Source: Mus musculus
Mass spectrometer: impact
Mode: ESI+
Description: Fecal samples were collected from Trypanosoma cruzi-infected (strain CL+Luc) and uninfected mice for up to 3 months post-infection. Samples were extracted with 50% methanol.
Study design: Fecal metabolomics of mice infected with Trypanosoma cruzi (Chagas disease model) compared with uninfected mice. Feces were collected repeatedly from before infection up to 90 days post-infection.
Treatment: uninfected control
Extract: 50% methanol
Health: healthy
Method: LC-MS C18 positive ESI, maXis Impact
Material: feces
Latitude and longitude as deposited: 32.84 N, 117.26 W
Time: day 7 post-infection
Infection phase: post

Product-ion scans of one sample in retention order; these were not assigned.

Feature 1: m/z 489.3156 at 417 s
107.0915|12.0
117.0948|20.9
121.1036|10.6
149.1045|9.9
419.1834|11.8
433.2402|12.8
453.2943|16.9
486.3662|30.0
487.3069|12.4
487.3765|100.0

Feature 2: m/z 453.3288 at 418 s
115.0406|100.0
123.0479|16.7
135.1236|9.5
137.0634|31.1
147.1207|14.4
151.0811|8.4
177.0959|9.2
198.1309|12.8
361.2720|22.5
451.2721|8.3

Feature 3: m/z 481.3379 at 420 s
104.1120|4.3
165.0962|1.7
184.0767|3.5
187.0394|8.6
317.2476|19.8
318.2513|3.8
425.3424|1.8
479.2795|2.1
479.3166|2.3
481.3312|100.0

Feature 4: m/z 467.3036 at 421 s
117.0965|18.4
149.1008|100.0
175.1154|22.0
189.1314|37.1
190.1341|17.9
203.1472|20.3
292.3058|23.7
411.3648|23.9
438.2953|17.7
465.3029|58.5

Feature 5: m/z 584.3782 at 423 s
103.0790|11.8
117.0951|7.1
131.0745|59.3
201.0983|6.6
230.1211|9.1
259.1415|13.8
548.3557|100.0
548.8560|58.3
549.3584|27.2
549.8635|9.8

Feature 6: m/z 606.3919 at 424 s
103.0796|21.6
117.0948|10.1
131.0746|71.5
133.0896|8.8
259.1399|11.5
570.3676|100.0
570.8691|75.0
571.3667|21.4
571.8701|12.2
603.4239|8.8

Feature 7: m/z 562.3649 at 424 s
103.0803|14.8
117.0948|8.7
131.0742|68.5
175.1385|7.1
189.1149|6.9
201.1027|10.5
230.1209|10.6
526.3412|100.0
526.8430|66.2
527.3445|26.4

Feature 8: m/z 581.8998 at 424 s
103.0791|15.2
117.0952|12.0
131.0742|77.2
133.0898|8.3
230.1172|8.8
259.1398|8.4
355.2612|9.0
548.3538|100.0
548.8575|58.3
549.3557|11.2

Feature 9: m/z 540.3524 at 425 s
103.0792|15.4
117.0950|6.9
131.0738|45.0
174.0959|8.9
181.0833|6.9
201.0998|9.3
230.1217|13.7
504.3282|100.0
504.8342|57.4
505.3306|23.4

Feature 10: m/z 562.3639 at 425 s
103.0799|15.6
117.0937|11.2
131.0737|59.7
175.1347|8.0
201.0993|7.5
230.1201|13.3
526.3421|100.0
526.8452|62.7
527.3447|24.3
559.3638|8.6

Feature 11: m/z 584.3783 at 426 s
117.0948|20.6
131.0739|68.3
132.0758|7.9
175.1373|7.7
201.0985|7.5
233.1778|8.3
548.3561|100.0
548.8562|73.4
549.3597|17.9
555.3663|10.1

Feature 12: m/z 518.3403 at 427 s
103.0794|12.9
117.0960|31.4
131.0741|47.0
184.0778|29.6
482.3143|100.0
482.8164|68.8
483.3195|18.8
515.3127|20.9
515.3721|33.0
516.3749|19.3

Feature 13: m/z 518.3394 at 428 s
103.0444|20.9
131.0758|49.4
175.1351|23.5
184.0776|33.2
433.2392|23.1
482.3153|100.0
482.8211|64.5
515.3298|32.2
515.3710|55.7
516.3854|27.4

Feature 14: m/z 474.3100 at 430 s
131.0732|21.2
149.0984|10.8
165.0937|19.4
181.0835|16.8
189.1303|13.1
201.0999|18.4
230.1223|22.2
438.2906|100.0
438.7936|72.4
439.2842|11.0

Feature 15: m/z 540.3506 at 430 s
117.0967|72.4
131.0750|52.6
175.1361|66.2
361.1856|63.8
419.2250|57.1
504.3298|100.0
504.8344|60.0
505.3388|50.5
511.3414|73.3
535.3070|54.8

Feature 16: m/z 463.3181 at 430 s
109.1040|7.8
131.0737|51.9
149.0985|10.3
151.0790|100.0
152.0813|12.1
159.1201|9.1
165.0946|8.1
189.1318|7.8
327.1788|8.0
451.2720|13.7

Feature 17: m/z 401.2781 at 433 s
95.0909|4.6
109.1034|4.5
121.1059|4.6
123.0827|4.8
147.1219|4.7
151.0792|100.0
152.0825|11.9
177.0931|7.5
191.1099|23.8
205.1247|6.4

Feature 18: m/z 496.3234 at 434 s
98.9866|51.6
117.0598|55.0
117.0945|72.3
155.0150|99.2
175.1382|64.4
184.0757|65.3
331.1767|55.4
389.2120|90.1
467.3146|100.0
467.8136|54.6

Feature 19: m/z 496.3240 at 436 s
95.0900|40.8
155.0137|53.8
184.0775|53.0
331.1755|39.2
389.2143|58.4
447.2603|36.5
467.3069|100.0
467.8068|41.1
493.2925|27.3
494.3468|32.4

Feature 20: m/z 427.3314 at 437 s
135.0839|9.3
135.1203|5.6
149.0997|19.7
151.0795|100.0
152.0818|13.0
175.1150|14.7
191.1083|17.1
205.1254|6.2
339.2232|16.3
357.2338|12.0

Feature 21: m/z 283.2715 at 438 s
81.0751|47.2
83.0906|67.8
93.0743|90.9
95.0899|71.5
97.0692|52.3
97.1060|51.6
107.0900|72.8
121.1054|100.0
135.1207|98.5
149.1364|64.7

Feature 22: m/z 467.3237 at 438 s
149.0988|16.3
151.0785|7.6
152.0827|3.6
173.0587|4.6
194.1297|7.7
317.2469|100.0
318.2492|18.3
319.2542|5.1
357.2326|5.7
465.2970|33.9

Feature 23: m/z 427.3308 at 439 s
135.1204|5.8
149.1003|4.8
151.0791|100.0
152.0822|11.2
165.0944|4.0
177.0933|5.1
191.1101|21.8
205.1245|9.8
339.2225|12.9
357.2329|10.7

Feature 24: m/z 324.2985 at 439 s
79.0598|32.1
81.0748|81.4
93.0756|42.3
95.0897|100.0
109.1051|59.5
119.0902|29.6
121.1053|45.6
135.1194|35.1
306.2799|97.0
307.2687|33.2

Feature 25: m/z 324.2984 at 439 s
67.0601|28.9
81.0752|84.2
93.0744|40.6
95.0902|100.0
107.0905|30.7
109.1052|61.4
121.1050|26.1
133.1053|32.1
306.2817|90.1
307.2685|38.7

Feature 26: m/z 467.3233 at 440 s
95.0892|9.6
106.0693|10.8
135.1242|10.4
149.1000|48.2
189.1298|10.7
317.2462|85.4
318.2507|14.5
381.2367|9.4
413.3399|9.2
465.2968|100.0

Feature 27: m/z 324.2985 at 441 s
67.0601|27.2
79.0599|28.0
81.0754|75.3
91.0587|21.5
93.0752|30.0
95.0904|100.0
109.1059|52.1
133.1061|22.4
306.2822|65.0
307.2694|22.6

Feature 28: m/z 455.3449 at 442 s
95.0913|7.2
105.0745|11.8
115.0408|100.0
121.1075|6.1
135.1221|6.3
149.0988|10.9
199.1434|5.7
363.2884|24.2
364.2905|7.4
453.2573|11.0

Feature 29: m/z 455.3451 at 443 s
109.1056|7.0
115.0410|100.0
121.1053|5.7
149.0129|5.7
161.1336|5.4
199.1392|7.5
208.1444|5.4
363.2864|14.5
364.2901|6.2
453.2729|7.6

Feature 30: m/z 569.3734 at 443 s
117.0948|100.0
165.0937|57.7
175.1333|47.4
361.1845|55.0
419.2274|74.6
477.2675|68.2
533.3521|99.4
535.3111|50.6
540.3611|57.7
540.8532|55.7

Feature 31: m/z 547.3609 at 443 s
103.0443|43.3
117.0957|100.0
175.1364|48.4
375.1974|47.5
487.2800|70.8
487.3249|41.7
491.2862|40.5
511.3366|77.3
518.3442|43.7
518.8488|45.8

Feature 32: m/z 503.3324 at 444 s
103.0799|7.4
117.0955|9.0
122.0314|7.0
131.0752|27.3
259.1436|5.2
467.3105|100.0
467.8106|53.7
468.3161|23.5
500.3771|9.9
501.3579|10.2

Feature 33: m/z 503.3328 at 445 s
103.0790|4.9
122.0311|10.1
131.0741|14.9
201.0986|4.6
230.1229|9.4
467.3120|100.0
467.8137|71.5
468.3139|22.0
500.3887|7.0
501.3567|17.4

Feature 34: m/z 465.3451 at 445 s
149.0996|100.0
150.1057|18.5
151.0798|32.9
165.0961|22.4
175.1145|17.4
189.1291|17.5
313.2194|22.6
317.2463|17.4
381.2772|29.0
463.2976|19.5

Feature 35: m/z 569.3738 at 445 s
103.0432|83.4
117.0954|100.0
175.1369|94.9
361.1916|97.7
419.2270|62.5
477.2662|73.0
533.8530|52.7
535.3052|54.0
540.3597|96.2
540.8553|92.4

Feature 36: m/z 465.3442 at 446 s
95.0898|58.7
109.1062|50.6
135.1200|38.9
149.0990|87.8
161.1350|39.2
165.0916|100.0
189.1310|60.2
294.3210|38.4
381.2819|49.4
463.2988|48.0

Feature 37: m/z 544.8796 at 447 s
87.0497|59.3
103.0429|47.2
117.0946|46.0
375.1970|92.6
433.2430|100.0
487.2767|72.2
491.2836|53.1
518.3461|87.6
523.3357|48.5
543.3627|50.0

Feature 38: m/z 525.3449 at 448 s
104.1121|24.1
125.0046|8.0
184.0765|100.0
185.0791|5.7
341.3102|6.1
447.2602|5.1
496.3320|11.8
496.8333|4.6
505.3064|4.2
506.3630|6.8

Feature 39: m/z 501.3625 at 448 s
117.0948|11.9
131.0741|23.0
161.1383|12.9
189.1251|11.1
201.0986|14.5
467.3114|87.8
467.8092|40.5
498.3688|10.9
499.3252|75.3
499.3753|100.0

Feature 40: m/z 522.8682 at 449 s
104.1111|23.2
117.0948|7.8
125.0030|6.6
184.0765|100.0
185.0792|5.6
331.1781|5.2
389.2197|5.0
447.2549|6.0
496.3278|8.5
496.8322|6.5

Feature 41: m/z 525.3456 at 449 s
86.1014|6.2
104.1106|10.5
117.0947|5.8
125.0040|5.9
184.0768|100.0
341.3102|4.2
447.2574|7.0
496.3306|12.8
496.8381|10.5
497.3297|6.3

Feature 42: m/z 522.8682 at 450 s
104.1106|20.9
125.0035|10.1
175.1358|6.1
184.0771|100.0
331.1780|6.9
389.2199|11.6
447.2589|6.5
447.2959|5.9
496.3344|17.5
506.3616|5.8

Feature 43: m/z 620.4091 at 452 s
103.0805|11.7
117.0955|31.6
131.0746|100.0
175.1376|11.6
189.1141|11.8
371.2163|11.8
540.0052|14.2
584.3828|89.2
584.8864|46.4
585.3882|25.9

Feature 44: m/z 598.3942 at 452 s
103.0795|13.4
117.0959|35.3
131.0742|71.8
175.1362|23.3
233.1788|13.4
462.2713|11.1
562.3698|100.0
562.8698|87.2
563.3741|20.5
569.3813|10.7

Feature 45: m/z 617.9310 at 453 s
117.0957|69.6
131.0736|100.0
133.0910|18.8
175.1375|37.0
233.1795|25.9
540.0028|21.3
584.3825|81.0
584.8857|50.5
585.3955|25.6
591.8943|17.0

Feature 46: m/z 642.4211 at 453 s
117.0952|100.0
131.0754|55.9
157.1262|36.3
165.0946|95.7
175.1380|69.8
469.3667|93.1
470.3688|37.5
606.3998|44.9
607.4012|29.4
613.4041|39.3

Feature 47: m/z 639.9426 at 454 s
117.0958|68.3
131.0734|58.5
133.0907|35.5
165.0954|100.0
175.1359|67.4
233.1772|60.4
606.3985|42.2
613.4004|29.8
636.4191|60.0
636.9192|58.8

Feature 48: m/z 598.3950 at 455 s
103.0432|32.4
117.0952|100.0
175.1358|74.5
477.2698|37.8
562.3671|55.1
562.8710|44.1
563.3741|41.4
569.3817|35.6
569.8787|32.0
593.3602|31.5

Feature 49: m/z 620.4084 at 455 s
87.0487|43.2
117.0947|100.0
165.0933|30.3
175.1384|64.6
233.1788|34.7
463.2516|32.3
579.3337|28.0
584.3827|42.2
591.3884|34.6
591.8911|48.5

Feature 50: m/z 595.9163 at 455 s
103.0439|29.3
117.0950|100.0
175.1363|65.1
233.1767|31.6
361.1863|27.4
419.2245|30.6
477.2660|31.9
562.3724|47.8
562.8726|30.4
569.3811|36.9

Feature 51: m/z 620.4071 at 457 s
103.0434|35.6
117.0951|97.4
131.0741|33.0
165.0942|100.0
175.1371|80.6
347.1707|48.3
463.2490|39.2
521.2886|32.0
591.3930|54.0
591.8913|29.9

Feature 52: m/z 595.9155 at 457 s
103.0431|35.5
117.0947|100.0
147.0684|32.3
175.1358|66.4
361.1856|43.3
419.2264|33.8
477.2672|31.8
535.3120|31.2
569.3785|43.9
593.3545|31.3

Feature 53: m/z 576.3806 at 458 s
99.0853|44.7
103.0430|61.2
117.0960|100.0
175.1372|73.2
276.0659|79.5
375.2017|52.2
433.2431|65.6
491.2853|49.6
547.3654|66.2
547.8682|47.7

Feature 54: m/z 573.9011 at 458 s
103.0435|49.4
117.0948|100.0
175.1370|60.1
276.0682|50.8
375.2002|41.0
433.2433|56.5
491.2868|44.8
547.3670|39.7
547.8676|39.2
549.3209|36.4

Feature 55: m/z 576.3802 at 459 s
103.0440|79.0
117.0945|100.0
175.1369|59.0
276.0675|63.7
375.2006|99.8
433.2444|65.1
491.2848|64.9
547.3693|91.5
547.8713|67.2
549.3228|82.5

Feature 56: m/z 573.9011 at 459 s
103.0442|88.7
117.0958|100.0
175.1362|91.9
276.0691|46.2
375.1995|70.9
433.2414|75.9
491.2823|50.8
547.3685|47.2
547.8674|54.8
549.3221|50.3

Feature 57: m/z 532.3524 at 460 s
103.0803|8.1
115.0817|5.6
117.0950|14.4
131.0743|16.0
175.1382|5.0
201.0976|6.0
331.2130|5.1
496.3347|100.0
496.8344|55.3
497.3359|21.0

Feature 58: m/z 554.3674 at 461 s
117.0605|36.5
117.0955|85.3
175.1393|35.1
331.2043|20.1
371.2453|24.3
389.2234|62.6
447.2619|28.1
505.3024|31.8
525.3548|100.0
525.8622|29.6

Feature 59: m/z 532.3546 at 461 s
117.0956|18.0
131.0746|22.0
137.1100|9.9
157.1267|13.8
175.1339|12.3
327.1803|10.1
496.3304|100.0
496.8330|43.4
497.3324|23.4
530.3438|11.5

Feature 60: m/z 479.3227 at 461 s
81.0753|39.1
95.0902|40.6
107.0920|56.8
135.1217|43.1
165.0935|65.0
187.0406|58.9
327.1937|100.0
395.2545|95.9
396.2619|40.1

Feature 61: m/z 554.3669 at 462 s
99.0853|30.6
117.0590|26.5
117.0949|43.5
175.1373|36.3
331.1745|34.4
389.2152|52.0
447.2579|54.8
505.3013|49.3
525.3537|100.0
525.8524|46.1

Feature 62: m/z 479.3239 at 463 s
165.0896|70.3
175.1152|65.7
187.0384|85.5
327.1953|100.0
443.3557|65.7

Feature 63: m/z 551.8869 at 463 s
117.0581|44.5
117.0969|93.7
175.1372|81.8
184.0801|38.7
233.1785|52.4
331.1761|38.0
389.2168|56.2
447.2564|86.0
525.3550|100.0
525.8574|46.1

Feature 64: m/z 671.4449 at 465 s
103.0426|44.4
117.0956|100.0
131.0735|65.0
175.1375|96.4
186.1286|42.5
233.1792|58.8
391.1981|39.7
623.3568|39.3
635.4153|71.8
642.9258|56.5

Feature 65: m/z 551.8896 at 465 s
115.0806|31.1
117.0613|51.0
117.0962|100.0
313.2804|33.1
331.1752|34.8
389.2160|70.6
447.2577|65.2
448.2626|29.7
525.3506|59.5
525.8575|57.4

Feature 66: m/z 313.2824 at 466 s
81.0750|61.0
83.0909|36.3
93.0745|36.5
95.0904|100.0
107.0900|43.0
109.1058|64.1
119.0892|40.3
121.1056|54.9
133.1052|47.0
135.1210|43.7

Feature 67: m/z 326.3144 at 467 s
81.0756|20.9
83.0903|45.7
93.0738|19.2
95.0897|40.8
97.1073|23.8
121.1054|31.3
135.1221|27.0
149.1384|20.0
308.2974|100.0
309.2811|69.5

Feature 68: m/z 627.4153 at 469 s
99.0852|36.5
103.0434|46.7
117.0954|100.0
175.1370|63.9
233.1791|28.8
361.1832|40.0
419.2250|50.4
477.2688|40.5
593.3461|39.6
598.4009|40.4

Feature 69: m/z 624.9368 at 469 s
103.0441|17.8
117.0958|36.1
175.1367|36.0
233.1764|22.6
361.1868|17.6
419.2262|16.6
477.2681|19.0
535.3068|23.8
598.3981|16.9
622.0294|100.0

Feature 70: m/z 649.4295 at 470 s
103.0439|28.0
117.0949|47.7
175.1348|28.4
233.1791|26.1
335.2585|100.0
463.2544|24.3
471.3820|39.6
521.2963|27.8
620.4095|29.7
637.3738|26.2

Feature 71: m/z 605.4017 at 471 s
103.0444|24.3
117.0955|57.8
165.0946|100.0
175.1351|30.2
233.1751|18.6
375.2008|24.0
433.2412|22.4
491.2858|24.7
549.3262|32.8
576.3896|29.0

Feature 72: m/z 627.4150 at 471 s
103.0438|65.0
117.0951|100.0
175.1363|83.7
233.1780|36.5
361.1836|50.7
419.2260|42.9
477.2738|59.6
535.3091|42.5
593.3553|57.7
598.3979|43.8

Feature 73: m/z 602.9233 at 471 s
103.0442|51.4
117.0947|100.0
165.0950|64.5
175.1363|72.9
233.1780|40.8
433.2448|49.9
491.2851|40.3
549.3265|59.1
576.3881|70.8
576.8900|40.5

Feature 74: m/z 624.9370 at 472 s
103.0432|14.4
117.0951|25.2
175.1358|28.1
233.1797|12.2
419.2280|13.2
477.2690|11.4
540.0042|17.2
621.4109|18.7
622.0289|100.0
623.0320|19.0

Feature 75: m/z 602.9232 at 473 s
103.0440|76.2
117.0967|100.0
157.1242|48.4
165.0934|65.6
175.1359|55.7
375.2001|49.9
389.2491|52.2
433.2437|87.0
491.2895|52.6
599.4023|45.3

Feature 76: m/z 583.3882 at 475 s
117.0585|48.4
117.0953|92.3
175.1371|51.2
233.1786|54.4
313.2024|39.6
389.2119|49.1
447.2604|56.1
505.3033|52.4
554.3754|100.0
554.8747|59.1

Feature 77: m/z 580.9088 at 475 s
117.0593|48.6
117.0950|91.2
175.1383|39.5
233.1777|36.3
331.1751|33.1
389.2169|44.0
447.2546|37.7
505.3013|37.7
554.3728|100.0
554.8791|50.8

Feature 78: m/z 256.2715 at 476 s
88.0802|100.0
102.0962|30.4
116.1128|37.7

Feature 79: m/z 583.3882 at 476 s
117.0591|40.4
117.0959|66.5
157.1064|34.1
175.1362|51.3
331.1770|30.6
389.2109|60.1
389.2539|39.4
505.3018|74.3
554.3712|100.0
554.8746|87.9

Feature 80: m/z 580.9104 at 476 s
117.0596|37.2
117.0949|59.9
157.1082|31.7
175.1382|44.3
233.1762|33.9
389.2193|43.3
447.2621|54.8
505.3040|39.0
554.3727|100.0
554.8784|60.2

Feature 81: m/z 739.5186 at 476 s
86.1014|23.9
116.0747|15.8
117.0951|10.9
120.0850|18.7
233.1708|8.4
263.1421|35.3
459.3588|30.3
460.3604|13.3
737.4850|100.0
737.9893|83.3

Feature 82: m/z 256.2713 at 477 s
83.0896|67.2
102.0925|100.0
116.1106|60.3
252.9493|65.5

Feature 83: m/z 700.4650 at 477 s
117.0951|100.0
175.1367|95.4
186.1278|26.1
233.1771|41.6
313.1987|25.9
333.1554|22.7
449.2383|29.6
623.3589|33.5
671.4465|28.7
681.4034|24.6

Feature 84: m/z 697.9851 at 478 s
99.0846|34.0
103.0436|42.0
117.0959|100.0
157.1074|30.8
175.1363|86.1
233.1769|49.8
565.3243|30.5
671.4465|27.3
681.4103|33.9
694.4691|44.7

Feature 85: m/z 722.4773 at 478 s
99.0849|30.7
117.0959|100.0
157.1272|30.8
175.1360|88.2
186.1267|39.6
233.1770|49.7
319.1358|33.1
493.2626|35.0
551.3060|30.5
609.3459|35.5

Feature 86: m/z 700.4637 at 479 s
103.0432|32.2
117.0957|100.0
157.1064|35.2
175.1376|91.7
186.1287|41.8
233.1756|30.9
389.2499|30.5
565.3212|35.5
623.3621|27.8
681.4056|55.3

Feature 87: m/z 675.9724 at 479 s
99.0859|24.4
103.0419|32.1
117.0952|100.0
175.1366|70.5
233.1787|23.1
405.2095|20.5
637.3771|34.2
649.4436|27.7
649.9354|22.4
672.4468|21.7

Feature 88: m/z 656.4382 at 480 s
99.0847|24.6
103.0439|37.3
117.0952|100.0
175.1363|41.8
233.1773|34.1
389.2522|25.6
419.2236|33.1
477.2694|29.5
535.3073|25.6
651.3963|28.0

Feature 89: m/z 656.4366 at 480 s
103.0436|37.1
117.0956|100.0
175.1366|72.5
361.1854|38.3
419.2246|36.0
447.2935|37.3
477.2687|49.9
535.3105|40.9
593.3505|43.2
651.3937|51.6

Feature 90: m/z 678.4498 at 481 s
99.0856|37.1
103.0434|41.7
117.0951|100.0
175.1366|66.9
233.1782|40.2
389.2514|42.9
463.2530|42.7
521.2902|32.7
637.3781|35.7
649.4330|31.1

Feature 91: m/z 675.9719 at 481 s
103.0434|34.5
117.0949|100.0
157.1258|30.0
175.1375|78.2
233.1793|32.5
347.1705|27.6
463.2527|35.4
521.2899|26.6
579.3320|28.7
672.4534|36.9

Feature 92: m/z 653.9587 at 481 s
99.0843|32.7
103.0437|33.0
117.0953|100.0
175.1360|74.1
186.1264|23.3
233.1773|42.3
419.2249|32.9
447.2948|23.2
477.2657|24.9
651.3918|24.9

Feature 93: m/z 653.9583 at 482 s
99.0852|35.2
103.0447|43.3
117.0956|100.0
175.1368|68.5
205.1119|33.8
233.1786|48.0
419.2266|40.1
593.3548|44.4
627.4238|44.6
651.3972|37.5

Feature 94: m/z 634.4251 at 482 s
103.0446|39.5
108.0910|37.2
117.0953|100.0
157.1251|35.6
175.1367|88.4
375.2004|48.9
433.2430|62.3
491.2836|38.5
605.9045|36.3
607.3672|48.0

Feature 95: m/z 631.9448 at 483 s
103.0442|59.6
117.0955|100.0
157.1259|43.0
175.1365|97.1
233.1780|48.5
389.2502|50.5
433.2425|58.1
491.2850|45.9
605.4099|60.0
607.3698|50.0

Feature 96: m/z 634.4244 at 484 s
103.0440|64.6
117.0955|100.0
175.1362|82.5
375.2021|52.6
389.2556|48.3
433.2433|78.6
491.2831|48.1
549.3276|44.1
605.9094|39.2
607.3647|52.7

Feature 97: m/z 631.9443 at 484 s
103.0433|56.8
117.0949|100.0
157.1289|40.7
161.0846|36.9
175.1376|75.6
313.2004|40.6
433.2418|49.8
491.2860|44.8
605.4061|56.3
607.3661|37.5

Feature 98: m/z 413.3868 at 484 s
149.1000|100.0
150.1028|11.4
151.0795|13.0
174.1079|5.6
175.1160|7.8
189.1307|46.6
190.1345|7.6
191.1114|3.0
203.1467|4.8
413.3814|3.5

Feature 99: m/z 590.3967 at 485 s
99.0847|14.3
117.0950|39.1
131.0746|30.4
175.1342|19.1
411.3580|19.4
533.0230|17.0
554.3733|100.0
554.8766|72.1
555.3751|21.1
555.8710|15.1

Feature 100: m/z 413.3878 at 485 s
121.1055|3.3
149.1003|100.0
150.1038|14.1
151.0800|9.8
174.1092|4.8
175.1147|9.8
189.1309|51.0
190.1338|4.8
191.1099|5.2
203.1458|5.0
